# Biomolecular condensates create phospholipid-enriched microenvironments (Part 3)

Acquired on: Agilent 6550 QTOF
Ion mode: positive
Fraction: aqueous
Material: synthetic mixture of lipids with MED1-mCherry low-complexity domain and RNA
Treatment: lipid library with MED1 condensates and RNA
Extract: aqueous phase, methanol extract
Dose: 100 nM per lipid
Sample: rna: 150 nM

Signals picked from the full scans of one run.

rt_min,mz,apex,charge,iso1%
2.18,586.436,6.9e3,-,-
2.18,230.139,6.4e3,-,-
2.18,183.137,6.3e3,-,-
2.19,601.471,1.1e4,-,-
2.19,395.352,6.5e3,-,-
2.19,256.232,6.3e3,-,-
2.21,687.545,1.9e4,-,-
2.21,306.204,7.2e3,-,-
2.21,253.141,7.1e3,-,-
2.21,202.107,6.1e3,-,-
2.21,235.131,6.0e3,-,-
2.23,904.693,3.0e4,1,50
2.23,224.165,1.9e4,-,-
2.23,488.410,1.5e4,-,-
2.23,252.124,9.9e3,-,-
2.23,230.117,9.1e3,-,-
2.24,269.976,6.7e3,-,-
2.24,235.205,6.6e3,-,-
2.24,328.252,6.5e3,-,-
2.24,280.251,6.2e3,-,-
2.26,122.096,2.3e4,-,-
2.26,672.526,1.6e4,1,40
2.26,190.107,9.1e3,-,-
2.26,373.950,8.4e3,-,-
2.26,195.102,6.8e3,-,-
2.26,804.604,6.6e3,-,-
2.28,790.589,3.3e4,1,45
2.28,313.983,1.8e4,-,-
2.28,158.082,1.6e4,-,-
2.28,111.053,1.4e4,-,-
2.28,369.253,9.6e3,-,-
2.28,417.961,8.4e3,-,-
2.28,228.137,8.2e3,-,-
2.28,171.101,6.1e3,-,-
2.29,295.973,8.1e3,-,-
2.29,100.075,6.9e3,-,-
2.31,288.181,1.6e4,-,-
2.31,722.507,8.0e3,-,-
2.31,280.145,7.0e3,-,-
2.31,412.282,5.7e3,-,-
2.31,327.210,5.4e3,-,-
2.33,580.442,9.3e3,-,-
2.33,276.229,8.0e3,-,-
2.34,550.628,1.6e4,1,39
2.34,372.351,1.1e4,-,-
2.34,64.015,9.6e3,-,-
2.34,496.507,7.5e3,-,-
2.34,522.595,6.9e3,-,-
2.34,290.919,6.6e3,-,-
2.34,436.342,5.4e3,-,-
2.34,323.258,5.2e3,-,-
2.36,234.185,2.6e4,-,-
2.36,876.662,1.2e4,1,57
2.36,645.498,1.1e4,-,-
2.36,156.954,9.7e3,-,-
2.36,468.476,8.7e3,-,-
2.38,538.444,2.3e4,1,37
2.38,744.583,1.2e4,-,-
2.38,232.165,9.2e3,-,-
2.38,402.408,8.8e3,-,-
2.38,71.036,8.7e3,-,-
2.38,280.140,7.2e3,-,-
2.38,390.336,6.8e3,-,-
2.39,209.170,3.5e4,-,-
2.39,540.535,1.6e4,-,-
2.39,374.377,1.4e4,-,-
2.39,536.574,6.9e3,-,-
2.41,242.051,2.5e4,-,-
2.41,346.346,2.3e4,-,-
2.41,512.504,1.8e4,-,-
2.41,88.039,1.4e4,-,-
2.41,508.544,1.1e4,-,-
2.41,362.304,1.0e4,-,-
2.41,344.324,9.3e3,-,-
2.41,547.518,9.2e3,-,-
2.41,407.385,7.9e3,-,-
2.43,208.134,3.6e4,-,-
2.43,452.482,3.3e4,-,-
2.43,480.513,2.3e4,-,-
2.43,503.457,2.3e4,-,-
2.43,519.487,1.9e4,-,-
2.43,517.473,1.6e4,-,-
2.43,731.571,1.6e4,-,-
2.43,346.310,1.5e4,-,-
2.43,348.303,1.4e4,-,-
2.43,531.489,1.3e4,-,-
2.43,505.474,1.2e4,-,-
2.43,35.058,1.1e4,-,-
2.43,388.394,8.9e3,-,-
2.43,776.578,8.7e3,-,-
2.43,862.650,8.7e3,-,-
2.43,374.341,7.3e3,-,-
2.43,362.341,6.6e3,-,-
2.44,360.362,3.3e4,-,-
2.44,318.279,2.5e4,-,-
2.44,332.294,2.3e4,-,-
2.44,260.237,2.1e4,-,-
2.44,359.315,2.0e4,-,-
2.44,288.266,1.9e4,-,-
2.44,331.285,1.7e4,-,-
2.44,292.265,1.7e4,-,-
2.44,334.274,1.5e4,-,-
2.44,206.154,1.5e4,-,-
2.44,483.380,1.3e4,-,-
2.44,376.340,1.1e4,-,-
2.44,334.310,1.1e4,-,-
2.44,302.282,1.1e4,-,-
2.44,351.325,1.0e4,-,-
2.44,268.014,9.4e3,-,-
2.44,326.230,9.3e3,-,-
2.44,330.311,8.8e3,-,-
2.44,245.138,8.7e3,-,-
2.44,440.445,8.4e3,-,-
2.44,426.428,7.6e3,-,-
2.44,399.348,7.4e3,-,-
2.46,298.309,3.1e4,-,-
2.46,304.263,2.9e4,-,-
2.46,306.243,2.6e4,-,-
2.46,264.233,2.2e4,-,-
2.46,320.258,2.1e4,-,-
2.46,278.249,1.7e4,-,-
2.46,246.220,1.6e4,-,-
2.46,306.278,1.4e4,-,-
2.46,305.270,1.4e4,-,-
2.46,384.382,9.9e3,-,-
2.46,337.313,9.6e3,-,-
2.46,354.337,9.2e3,-,-
2.46,317.292,8.9e3,-,-
2.46,370.365,7.8e3,-,-
2.46,398.397,7.4e3,-,-
2.46,175.071,6.9e3,-,-
2.46,398.363,6.9e3,-,-
2.46,229.181,6.7e3,-,-
2.46,181.049,6.4e3,-,-
2.48,236.201,3.3e4,-,-
2.48,290.248,3.2e4,-,-
2.48,134.081,2.0e4,-,-
2.48,326.341,1.8e4,-,-
2.48,478.321,1.8e4,-,-
2.48,182.065,1.7e4,-,-
2.48,716.551,1.6e4,-,-
2.48,232.205,1.5e4,-,-
2.48,314.273,1.3e4,-,-
2.48,295.262,1.2e4,-,-
2.48,274.252,1.1e4,-,-
2.48,256.202,1.1e4,-,-
2.48,356.351,1.0e4,-,-
2.48,308.287,9.9e3,-,-
2.48,265.050,9.2e3,-,-
2.48,298.248,9.2e3,-,-
2.48,326.306,8.8e3,-,-
2.48,111.043,8.6e3,-,-
2.48,328.318,8.5e3,-,-
2.48,411.385,6.7e3,-,-
2.49,276.231,3.4e4,-,-
2.49,270.278,3.4e4,-,-
2.49,278.210,3.3e4,-,-
2.49,250.216,2.4e4,-,-
2.49,222.186,2.3e4,-,-
2.49,282.279,1.8e4,-,-
2.49,817.644,1.2e4,-,-
2.49,270.218,1.2e4,-,-
2.49,223.039,1.0e4,-,-
2.49,191.105,1.0e4,-,-
2.49,218.190,9.2e3,-,-
2.49,258.211,8.5e3,-,-
2.49,289.049,8.3e3,-,-
2.49,252.160,7.5e3,-,-
2.51,209.200,3.4e4,-,-
2.51,168.999,2.8e4,-,-
2.51,948.719,2.3e4,1,58
2.51,242.248,1.9e4,-,-
2.51,518.208,1.6e4,-,-
2.51,224.129,1.4e4,-,-
2.51,252.237,1.3e4,-,-
2.51,204.174,1.2e4,-,-
2.51,298.277,1.1e4,-,-
2.51,289.252,1.1e4,-,-
2.51,286.273,1.0e4,-,-
2.51,223.121,1.0e4,-,-
2.51,327.078,9.1e3,-,-
2.51,269.077,9.0e3,-,-
2.51,248.166,8.6e3,-,-
2.51,397.363,7.1e3,-,-
2.52,163.075,3.5e4,-,-
2.52,258.241,2.6e4,-,-
2.52,194.154,2.6e4,-,-
2.52,233.190,2.1e4,-,-
2.52,263.214,2.0e4,-,-
2.52,364.073,1.6e4,-,-
2.52,543.145,1.4e4,-,-
2.52,270.245,1.0e4,-,-
2.52,176.092,8.2e3,-,-
2.52,414.360,7.3e3,-,-
2.52,327.203,7.1e3,-,-
2.54,181.169,3.4e4,-,-
2.54,137.095,3.0e4,-,-
2.54,248.200,2.9e4,-,-
2.54,250.180,2.9e4,-,-
2.54,222.148,2.9e4,-,-
